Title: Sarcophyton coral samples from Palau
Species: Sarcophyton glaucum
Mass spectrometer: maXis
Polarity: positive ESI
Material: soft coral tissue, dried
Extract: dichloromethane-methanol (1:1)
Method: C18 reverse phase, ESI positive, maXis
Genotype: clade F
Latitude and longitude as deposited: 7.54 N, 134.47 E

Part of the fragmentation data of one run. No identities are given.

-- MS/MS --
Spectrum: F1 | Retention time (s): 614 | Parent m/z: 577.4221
105.039 | 2
121.073 | 3
145.075 | 4
147.090 | 4
159.090 | 3
173.108 | 3
262.237 | 4
267.256 | 2
275.188 | 4
307.192 | 2
319.178 | 3
319.213 | 3
321.170 | 4
322.247 | 3
323.187 | 100
324.190 | 26
325.202 | 26
326.210 | 3
341.204 | 3
574.450 | 8
575.424 | 23
577.420 | 41

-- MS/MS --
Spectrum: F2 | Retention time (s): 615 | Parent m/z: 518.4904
94.032 | 6
119.056 | 2
121.073 | 2
250.237 | 10
256.247 | 4
261.168 | 2
262.238 | 100
263.243 | 18
264.246 | 3
280.251 | 22
281.252 | 4
515.359 | 2
516.432 | 2
518.495 | 3

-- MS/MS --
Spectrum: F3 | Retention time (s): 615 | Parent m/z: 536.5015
94.032 | 3
119.057 | 2
250.237 | 7
256.248 | 4
262.238 | 100
263.241 | 22
280.250 | 20
281.253 | 4
518.492 | 3

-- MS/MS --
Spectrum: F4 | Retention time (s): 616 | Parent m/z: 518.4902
81.033 | 4
94.030 | 3
95.053 | 6
109.071 | 4
119.051 | 3
163.055 | 4
169.063 | 3
197.056 | 4
250.237 | 12
256.251 | 3
257.251 | 5
261.166 | 11
262.238 | 100
263.241 | 25
280.250 | 26
281.253 | 7
458.235 | 3
500.475 | 3
515.374 | 7
515.421 | 5
516.358 | 7
516.431 | 8

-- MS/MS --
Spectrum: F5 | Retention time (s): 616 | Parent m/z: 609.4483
119.056 | 2
131.058 | 3
133.075 | 2
145.076 | 3
163.125 | 2
171.093 | 3
173.111 | 2
197.113 | 3
225.146 | 2
237.096 | 2
253.180 | 2
323.187 | 3
351.182 | 6
353.199 | 62
354.203 | 15
355.214 | 35
356.218 | 6
357.231 | 2
606.427 | 3
606.481 | 4
607.430 | 13
609.449 | 100

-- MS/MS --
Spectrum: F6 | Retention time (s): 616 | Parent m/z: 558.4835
105.038 | 8
121.072 | 9
123.013 | 8
157.078 | 11
159.091 | 8
161.109 | 9
173.110 | 12
183.094 | 7
195.080 | 8
199.127 | 15
279.143 | 8
299.182 | 12
301.165 | 23
301.205 | 22
303.180 | 14
303.216 | 31
305.232 | 24
307.187 | 8
555.304 | 12
555.436 | 58
556.440 | 40
558.478 | 100

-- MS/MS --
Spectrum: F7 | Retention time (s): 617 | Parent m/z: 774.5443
95.053 | 6
120.937 | 34
145.971 | 10
161.107 | 5
163.985 | 69
184.052 | 37
262.239 | 9
307.289 | 23
463.213 | 23
464.221 | 5
611.537 | 7
612.544 | 5
633.521 | 43
634.525 | 22
635.528 | 7
651.531 | 5
731.499 | 100
732.504 | 53
733.510 | 14
771.617 | 10
772.616 | 6
774.546 | 86

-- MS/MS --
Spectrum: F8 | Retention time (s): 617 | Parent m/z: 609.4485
81.034 | 4
119.057 | 4
145.074 | 7
161.108 | 5
183.094 | 4
201.107 | 4
323.186 | 12
341.204 | 4
351.184 | 25
352.190 | 6
352.381 | 5
353.199 | 87
354.203 | 29
355.215 | 100
356.215 | 14
357.233 | 9
606.423 | 6
606.467 | 6
606.518 | 5
607.313 | 4
607.434 | 82
609.450 | 96

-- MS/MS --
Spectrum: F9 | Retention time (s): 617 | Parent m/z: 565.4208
282.266 | 2
313.261 | 2
323.187 | 100
324.190 | 20
325.200 | 4
341.202 | 2
562.479 | 3
563.428 | 2
565.421 | 47

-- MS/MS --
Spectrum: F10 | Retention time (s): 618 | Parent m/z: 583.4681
131.057 | 5
135.089 | 3
151.085 | 3
171.092 | 3
197.110 | 3
237.093 | 3
323.190 | 3
324.187 | 4
325.203 | 22
326.207 | 5
327.186 | 6
327.220 | 23
328.222 | 7
329.201 | 3
329.231 | 3
580.437 | 17
580.634 | 6
581.271 | 3
581.323 | 3
581.363 | 3
581.453 | 64
583.465 | 100

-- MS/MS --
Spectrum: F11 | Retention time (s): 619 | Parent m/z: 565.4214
311.247 | 4
313.263 | 5
323.187 | 100
324.190 | 24
325.195 | 4
341.198 | 3
562.485 | 3
565.421 | 36

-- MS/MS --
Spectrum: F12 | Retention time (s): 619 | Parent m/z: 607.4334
121.071 | 1
131.058 | 1
133.072 | 1
147.090 | 1
171.095 | 2
177.069 | 1
297.176 | 1
309.159 | 1
323.186 | 3
325.193 | 1
341.197 | 1
349.197 | 1
351.184 | 6
352.188 | 3
353.200 | 7
354.205 | 2
355.215 | 11
356.220 | 1
604.456 | 4
605.426 | 4
605.481 | 4
607.433 | 100

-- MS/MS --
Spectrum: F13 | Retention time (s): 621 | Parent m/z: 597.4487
109.070 | 2
145.074 | 2
169.077 | 2
187.090 | 2
205.104 | 3
309.205 | 7
325.202 | 2
339.184 | 5
339.221 | 5
340.218 | 2
341.199 | 71
342.203 | 17
343.214 | 10
345.195 | 2
345.235 | 2
537.431 | 4
539.408 | 2
539.440 | 3
594.423 | 3
594.516 | 2
595.435 | 19
597.449 | 100

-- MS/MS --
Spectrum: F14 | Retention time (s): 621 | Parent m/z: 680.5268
95.053 | 1
152.043 | 1
181.059 | 1
265.200 | 1
374.295 | 12
375.298 | 5
376.309 | 2
423.277 | 2
425.264 | 2
438.295 | 30
439.300 | 9
440.295 | 3
545.487 | 1
600.535 | 2
612.458 | 1
616.528 | 29
617.530 | 14
618.536 | 3
677.490 | 2
678.446 | 1
678.534 | 1
680.528 | 100

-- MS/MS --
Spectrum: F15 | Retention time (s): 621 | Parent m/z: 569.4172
81.035 | 4
137.033 | 6
145.076 | 5
177.067 | 5
183.094 | 4
193.061 | 4
211.130 | 4
237.091 | 6
286.227 | 4
311.183 | 11
312.188 | 6
313.166 | 24
314.169 | 7
315.183 | 10
317.194 | 5
323.186 | 6
324.191 | 5
566.621 | 7
567.283 | 6
567.348 | 5
567.437 | 23
569.418 | 100

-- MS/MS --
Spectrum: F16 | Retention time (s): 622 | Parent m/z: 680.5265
152.045 | 3
165.069 | 2
265.200 | 1
374.295 | 18
375.298 | 4
376.309 | 3
424.272 | 1
427.284 | 1
438.295 | 32
439.299 | 10
459.415 | 1
600.532 | 1
609.444 | 1
611.443 | 2
616.526 | 27
617.531 | 11
618.539 | 1
677.459 | 1
677.511 | 2
678.460 | 1
678.523 | 2
680.527 | 100

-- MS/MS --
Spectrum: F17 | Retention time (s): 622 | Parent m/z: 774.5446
120.937 | 25
145.971 | 10
163.985 | 62
184.052 | 22
307.287 | 21
308.290 | 6
463.218 | 24
464.222 | 7
611.454 | 6
611.540 | 10
633.523 | 38
634.527 | 20
635.529 | 7
651.530 | 5
689.515 | 5
731.502 | 100
732.505 | 54
733.507 | 12
771.592 | 6
771.628 | 6
772.630 | 6
774.547 | 87

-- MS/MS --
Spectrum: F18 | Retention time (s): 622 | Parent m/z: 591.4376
323.187 | 100
324.190 | 25
325.195 | 4
337.168 | 4
337.202 | 2
341.197 | 3
588.465 | 2
589.442 | 3
589.479 | 4
591.437 | 44

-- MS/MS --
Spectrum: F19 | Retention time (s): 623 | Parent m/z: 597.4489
107.056 | 7
119.055 | 7
133.074 | 8
159.095 | 7
309.207 | 12
325.202 | 9
337.161 | 7
339.183 | 21
339.218 | 19
341.198 | 49
341.233 | 14
342.203 | 10
343.216 | 40
344.216 | 13
345.227 | 9
353.199 | 8
539.403 | 15
540.414 | 8
594.432 | 19
595.316 | 7
595.460 | 100
597.451 | 86

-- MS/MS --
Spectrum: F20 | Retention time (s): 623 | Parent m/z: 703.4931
83.050 | 2
97.069 | 3
108.017 | 4
172.998 | 5
352.314 | 5
374.293 | 3
409.371 | 2
416.311 | 7
438.299 | 6
447.245 | 29
448.246 | 9
449.263 | 3
553.457 | 3
555.433 | 5
556.438 | 3
642.542 | 6
644.521 | 5
683.522 | 2
700.560 | 5
701.433 | 3
701.540 | 10
703.493 | 100

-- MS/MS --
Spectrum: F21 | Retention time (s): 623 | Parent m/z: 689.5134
137.033 | 1
166.065 | 1
237.091 | 1
331.253 | 1
349.207 | 1
353.311 | 1
372.281 | 2
433.266 | 23
434.271 | 8
435.272 | 2
436.279 | 6
553.456 | 1
605.454 | 4
606.455 | 2
627.497 | 1
628.529 | 4
686.438 | 3
686.505 | 3
686.559 | 2
687.435 | 1
687.528 | 4
689.513 | 100

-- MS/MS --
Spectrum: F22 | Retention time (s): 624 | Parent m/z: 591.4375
121.073 | 4
123.087 | 4
131.058 | 4
133.074 | 4
147.090 | 6
159.093 | 4
169.078 | 4
171.095 | 5
183.093 | 4
267.195 | 6
323.186 | 100
324.190 | 29
325.201 | 10
337.168 | 34
338.172 | 6
339.188 | 4
339.215 | 5
353.196 | 5
588.466 | 10
588.551 | 10
589.436 | 16
591.438 | 39

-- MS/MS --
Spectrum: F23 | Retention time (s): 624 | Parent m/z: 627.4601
369.229 | 2
371.210 | 100
372.213 | 22
373.219 | 3
624.517 | 3
625.484 | 3
627.458 | 25

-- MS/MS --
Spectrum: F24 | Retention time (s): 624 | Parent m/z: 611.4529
133.073 | 8
323.133 | 4
340.309 | 4
351.183 | 11
352.187 | 14
352.392 | 4
353.197 | 22
354.202 | 7
355.216 | 32
356.219 | 5
357.231 | 17
358.236 | 6
383.251 | 21
384.255 | 6
489.425 | 4
553.455 | 4
608.431 | 20
608.519 | 3
608.674 | 15
609.346 | 13
609.448 | 100
609.675 | 5

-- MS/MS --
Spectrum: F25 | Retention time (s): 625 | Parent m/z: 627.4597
371.211 | 100
372.214 | 25
373.220 | 4
625.481 | 2
627.460 | 18

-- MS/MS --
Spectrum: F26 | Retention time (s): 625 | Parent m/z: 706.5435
165.068 | 2
172.998 | 2
374.294 | 11
375.295 | 2
376.309 | 1
416.307 | 3
438.296 | 26
439.298 | 7
440.296 | 2
447.243 | 13
448.249 | 4
449.260 | 20
450.265 | 6
480.310 | 3
551.332 | 1
572.502 | 1
642.543 | 24
643.545 | 11
644.522 | 3
703.495 | 6
704.498 | 3
706.544 | 100

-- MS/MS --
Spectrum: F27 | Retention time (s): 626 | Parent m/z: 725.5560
108.016 | 1
337.264 | 1
352.312 | 2
416.308 | 3
417.313 | 1
422.297 | 1
467.307 | 1
469.309 | 31
470.313 | 10
471.316 | 2
593.512 | 2
594.518 | 1
685.438 | 4
686.437 | 2
687.447 | 1
722.551 | 2
723.581 | 1
725.556 | 100

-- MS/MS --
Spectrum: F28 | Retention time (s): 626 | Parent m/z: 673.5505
123.089 | 2
137.042 | 3
179.055 | 3
181.064 | 2
310.264 | 3
350.299 | 1
351.185 | 3
374.263 | 2
415.240 | 2
416.242 | 1
417.302 | 50
418.304 | 17
419.309 | 2
563.348 | 3
604.532 | 2
607.434 | 2
610.528 | 2
670.501 | 3
670.554 | 3
671.384 | 1
671.486 | 28
673.549 | 100

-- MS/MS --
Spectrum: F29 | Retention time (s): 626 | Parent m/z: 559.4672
109.073 | 3
173.109 | 3
175.127 | 3
181.060 | 4
185.110 | 4
191.124 | 3
215.162 | 3
266.266 | 5
284.284 | 5
301.201 | 9
303.218 | 64
304.222 | 16
305.225 | 4
307.186 | 3
309.201 | 3
459.350 | 5
460.358 | 4
538.519 | 8
539.520 | 4
556.442 | 6
557.451 | 39
559.467 | 100

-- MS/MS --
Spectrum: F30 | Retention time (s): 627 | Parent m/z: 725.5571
337.263 | 2
352.314 | 1
469.309 | 39
470.313 | 11
471.314 | 2
551.327 | 1
593.510 | 2
594.514 | 1
685.437 | 1
686.444 | 1
725.556 | 100

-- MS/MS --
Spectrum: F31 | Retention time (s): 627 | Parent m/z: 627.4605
84.994 | 7
173.112 | 3
297.193 | 4
306.266 | 4
311.208 | 3
341.197 | 2
369.232 | 7
371.211 | 100
372.215 | 26
373.221 | 9
474.309 | 6
530.371 | 4
564.443 | 6
565.457 | 11
566.455 | 4
567.477 | 3
624.469 | 19
624.521 | 23
625.327 | 3
625.479 | 21
625.519 | 13
627.460 | 33

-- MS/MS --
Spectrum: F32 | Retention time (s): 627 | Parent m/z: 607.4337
133.075 | 4
145.075 | 4
147.091 | 6
157.077 | 5
159.091 | 4
181.080 | 8
197.113 | 3
199.091 | 4
209.113 | 8
251.164 | 5
269.177 | 6
297.173 | 4
351.184 | 100
352.188 | 27
353.199 | 34
354.201 | 5
355.217 | 4
383.252 | 4
604.497 | 7
605.457 | 4
605.503 | 4
607.432 | 43

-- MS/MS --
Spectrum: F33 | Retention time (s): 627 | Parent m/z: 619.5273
107.054 | 2
147.091 | 2
157.075 | 2
185.112 | 2
353.200 | 12
354.202 | 2
359.245 | 2
361.227 | 2
363.278 | 47
364.281 | 10
365.199 | 2
367.273 | 3
393.961 | 3
475.986 | 3
477.985 | 4
540.003 | 12
558.014 | 6
561.428 | 2
563.444 | 6
616.490 | 3
617.476 | 7
619.528 | 100

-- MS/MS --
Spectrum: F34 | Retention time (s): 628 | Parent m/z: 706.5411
83.051 | 6
93.022 | 6
97.068 | 11
111.087 | 6
139.121 | 5
374.296 | 5
438.296 | 13
447.245 | 18
448.250 | 6
449.262 | 100
450.267 | 25
451.269 | 6
480.307 | 7
495.261 | 5
554.468 | 4
642.545 | 5
643.548 | 7
644.523 | 12
703.491 | 12
703.556 | 6
704.504 | 5
706.542 | 52

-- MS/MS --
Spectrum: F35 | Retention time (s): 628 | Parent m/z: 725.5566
104.073 | 1
123.088 | 1
161.106 | 1
173.108 | 1
337.261 | 2
338.268 | 1
469.309 | 42
470.312 | 12
471.319 | 2
495.273 | 2
551.329 | 2
593.509 | 3
594.518 | 2
607.392 | 2
608.406 | 1
685.439 | 2
686.441 | 1
722.552 | 3
722.610 | 1
723.565 | 2
725.556 | 100

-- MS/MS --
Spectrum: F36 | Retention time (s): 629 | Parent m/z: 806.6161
104.076 | 1
184.052 | 1
803.630 | 1
804.626 | 1
806.616 | 100

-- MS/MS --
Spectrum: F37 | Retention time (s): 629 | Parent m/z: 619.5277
147.092 | 2
187.127 | 1
211.131 | 1
301.206 | 2
309.209 | 2
331.945 | 1
353.199 | 7
363.278 | 37
364.282 | 12
365.277 | 2
393.962 | 2
413.972 | 1
415.967 | 2
455.980 | 2
475.986 | 3
477.987 | 3
540.003 | 11
558.013 | 2
563.447 | 3
616.491 | 3
617.475 | 5
619.527 | 100

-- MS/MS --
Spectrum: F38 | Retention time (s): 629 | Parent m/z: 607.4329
93.039 | 5
95.053 | 6
109.035 | 5
135.089 | 5
143.059 | 5
159.091 | 6
169.078 | 6
181.079 | 5
195.097 | 6
276.253 | 9
299.194 | 5
347.243 | 7
351.183 | 100
352.185 | 25
353.200 | 70
354.209 | 5
355.216 | 13
383.244 | 6
604.501 | 16
604.571 | 5
605.442 | 12
607.434 | 48

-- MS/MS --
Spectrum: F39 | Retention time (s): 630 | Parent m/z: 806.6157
184.053 | 1
803.618 | 1
806.616 | 100

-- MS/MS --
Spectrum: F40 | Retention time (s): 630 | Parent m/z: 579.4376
323.187 | 100
324.191 | 24
325.195 | 4
341.197 | 2
577.421 | 3
579.437 | 49

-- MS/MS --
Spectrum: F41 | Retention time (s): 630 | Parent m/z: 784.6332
247.225 | 4
259.227 | 19
260.230 | 4
276.255 | 100
277.258 | 24
294.267 | 12
328.310 | 19
329.314 | 5
366.327 | 4
394.361 | 5
406.360 | 3
424.373 | 14
425.375 | 4
574.555 | 4
586.554 | 31
587.558 | 17
588.568 | 9
589.575 | 4
604.566 | 16
605.569 | 7
766.622 | 10
767.621 | 4

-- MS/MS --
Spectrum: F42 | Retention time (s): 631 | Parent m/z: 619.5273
131.058 | 2
133.073 | 2
147.091 | 2
179.083 | 2
255.195 | 7
301.204 | 5
302.207 | 2
323.186 | 13
324.189 | 2
363.278 | 51
364.282 | 11
455.985 | 2
475.986 | 3
477.986 | 4
540.002 | 9
558.012 | 2
561.425 | 3
579.436 | 10
580.438 | 5
616.477 | 3
617.476 | 6
619.527 | 100

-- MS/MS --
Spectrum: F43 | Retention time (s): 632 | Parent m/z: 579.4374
323.187 | 100
324.191 | 23
325.195 | 3
341.199 | 2
579.437 | 38

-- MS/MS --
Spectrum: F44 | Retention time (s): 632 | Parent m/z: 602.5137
119.056 | 21
131.058 | 24
133.073 | 26
145.075 | 25
147.091 | 30
151.051 | 31
157.077 | 27
159.093 | 24
161.108 | 21
171.094 | 22
173.110 | 28
185.111 | 25
199.128 | 47
207.118 | 21
245.138 | 21
255.195 | 100
256.199 | 22
283.191 | 28
301.203 | 54
343.214 | 29
599.465 | 45
600.468 | 31

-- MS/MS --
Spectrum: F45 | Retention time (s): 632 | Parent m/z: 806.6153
124.058 | 1
184.051 | 1
247.153 | 1
323.185 | 1
803.613 | 1
804.615 | 1
806.616 | 100

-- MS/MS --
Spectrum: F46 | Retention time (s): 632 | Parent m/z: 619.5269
147.090 | 6
157.077 | 4
171.093 | 4
177.070 | 4
187.129 | 3
199.129 | 5
203.086 | 4
255.195 | 15
256.197 | 3
283.194 | 5
301.204 | 12
323.187 | 47
324.191 | 8
363.278 | 46
364.281 | 13
477.984 | 4
540.006 | 10
561.426 | 7
579.437 | 42
580.441 | 12
617.479 | 7
619.527 | 100

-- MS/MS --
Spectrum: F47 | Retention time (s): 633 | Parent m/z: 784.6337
184.051 | 10
226.203 | 5
247.224 | 8
259.229 | 17
260.232 | 6
264.253 | 5
276.254 | 100
277.257 | 33
294.267 | 7
328.310 | 20
329.319 | 8
424.374 | 14
579.438 | 11
586.553 | 37
587.555 | 15
588.564 | 11
604.570 | 21
605.567 | 10
766.625 | 8
767.629 | 6
781.587 | 11
782.594 | 5

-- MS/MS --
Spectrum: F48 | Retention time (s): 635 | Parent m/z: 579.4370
323.187 | 100
324.190 | 23
325.198 | 4
341.199 | 2
579.437 | 36

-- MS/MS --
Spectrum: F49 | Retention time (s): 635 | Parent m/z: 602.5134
107.056 | 6
119.055 | 7
121.071 | 6
137.105 | 6
145.075 | 7
147.091 | 7
157.077 | 7
159.093 | 7
161.108 | 7
163.123 | 6
165.068 | 8
179.120 | 7
199.129 | 13
255.195 | 18
301.199 | 9
323.186 | 100
324.192 | 14
343.215 | 36
345.232 | 20
351.186 | 7
599.464 | 63
600.473 | 31

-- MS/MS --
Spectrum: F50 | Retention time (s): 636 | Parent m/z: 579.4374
323.187 | 100
324.190 | 25
325.202 | 19
326.205 | 3
341.199 | 2
579.437 | 51

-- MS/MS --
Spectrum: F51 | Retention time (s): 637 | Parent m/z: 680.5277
138.025 | 1
339.222 | 2
360.278 | 11
361.280 | 3
362.296 | 3
367.215 | 2
383.247 | 7
384.253 | 2
399.243 | 18
400.243 | 3
424.279 | 26
425.281 | 7
426.273 | 2
427.241 | 1
445.246 | 1
545.489 | 2
616.530 | 25
617.531 | 11
618.538 | 2
623.462 | 2
677.530 | 4
680.527 | 100

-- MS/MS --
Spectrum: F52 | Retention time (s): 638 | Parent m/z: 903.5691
503.243 | 13
504.244 | 6
521.254 | 7
522.256 | 3
537.247 | 22
538.257 | 46
539.259 | 13
565.245 | 33
566.250 | 13
581.276 | 13
582.277 | 6
606.250 | 6
607.258 | 22
608.260 | 9
624.259 | 11
625.267 | 100
626.270 | 41
627.274 | 8
885.558 | 31
886.561 | 21
887.568 | 4
903.570 | 96

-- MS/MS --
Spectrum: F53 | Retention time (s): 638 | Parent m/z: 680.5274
138.026 | 1
339.218 | 1
360.277 | 14
361.282 | 3
362.295 | 6
363.297 | 1
378.294 | 1
383.246 | 3
399.243 | 13
400.250 | 3
424.280 | 31
425.283 | 8
426.282 | 2
427.239 | 1
545.489 | 3
546.488 | 2
616.527 | 30
617.531 | 15
618.538 | 2
677.539 | 3
678.527 | 1
680.528 | 100

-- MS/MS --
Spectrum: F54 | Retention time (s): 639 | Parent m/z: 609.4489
147.091 | 3
171.095 | 2
253.178 | 4
271.197 | 2
299.188 | 3
351.186 | 3
353.200 | 100
354.203 | 24
355.211 | 6
357.233 | 3
606.467 | 2
607.434 | 25
609.448 | 27

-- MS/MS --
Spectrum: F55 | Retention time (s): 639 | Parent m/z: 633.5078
135.093 | 2
173.108 | 1
253.179 | 2
271.194 | 1
276.254 | 2
281.175 | 1
299.192 | 2
309.208 | 1
323.191 | 2
375.281 | 2
377.259 | 46
378.260 | 10
379.272 | 12
381.156 | 2
383.247 | 3
428.365 | 2
449.293 | 2
572.499 | 3
630.457 | 1
630.515 | 4
631.487 | 8
633.506 | 100

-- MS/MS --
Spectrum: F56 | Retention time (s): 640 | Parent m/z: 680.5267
138.026 | 1
165.068 | 1
194.097 | 1
360.278 | 14
361.283 | 4
362.296 | 4
363.295 | 1
378.291 | 1
399.246 | 1
424.280 | 33
425.283 | 8
426.281 | 3
545.491 | 3
616.529 | 32
617.531 | 14
618.534 | 2
623.462 | 1
665.506 | 1
677.528 | 3
678.504 | 1
678.538 | 1
680.526 | 100

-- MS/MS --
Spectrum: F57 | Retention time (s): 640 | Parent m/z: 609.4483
253.179 | 3
351.182 | 3
353.199 | 100
354.202 | 26
355.210 | 6
607.433 | 18
609.449 | 16

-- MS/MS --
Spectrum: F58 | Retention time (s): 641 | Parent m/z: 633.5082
121.071 | 4
147.093 | 5
197.113 | 4
211.127 | 4
227.123 | 3
253.179 | 11
276.255 | 9
281.179 | 5
299.185 | 7
323.190 | 16
340.351 | 4
357.205 | 3
375.215 | 3
377.258 | 48
378.257 | 10
379.272 | 24
380.275 | 4
572.502 | 4
630.509 | 7
631.400 | 4
631.496 | 13
633.506 | 100

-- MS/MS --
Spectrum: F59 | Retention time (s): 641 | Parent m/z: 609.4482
183.095 | 2
253.180 | 3
281.177 | 2
299.187 | 2
351.183 | 3
353.199 | 100
354.202 | 25
355.211 | 6
357.232 | 2
607.434 | 16
609.447 | 15

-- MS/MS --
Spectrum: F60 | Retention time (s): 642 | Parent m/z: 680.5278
139.032 | 1
181.062 | 2
353.201 | 2
360.280 | 16
361.286 | 4
362.295 | 6
399.235 | 2
423.295 | 2
424.279 | 42
425.285 | 8
426.292 | 2
434.330 | 2
545.481 | 2
613.544 | 1
616.528 | 33
617.531 | 13
618.535 | 2
623.461 | 5
677.324 | 1
677.538 | 7
678.533 | 4
680.526 | 100
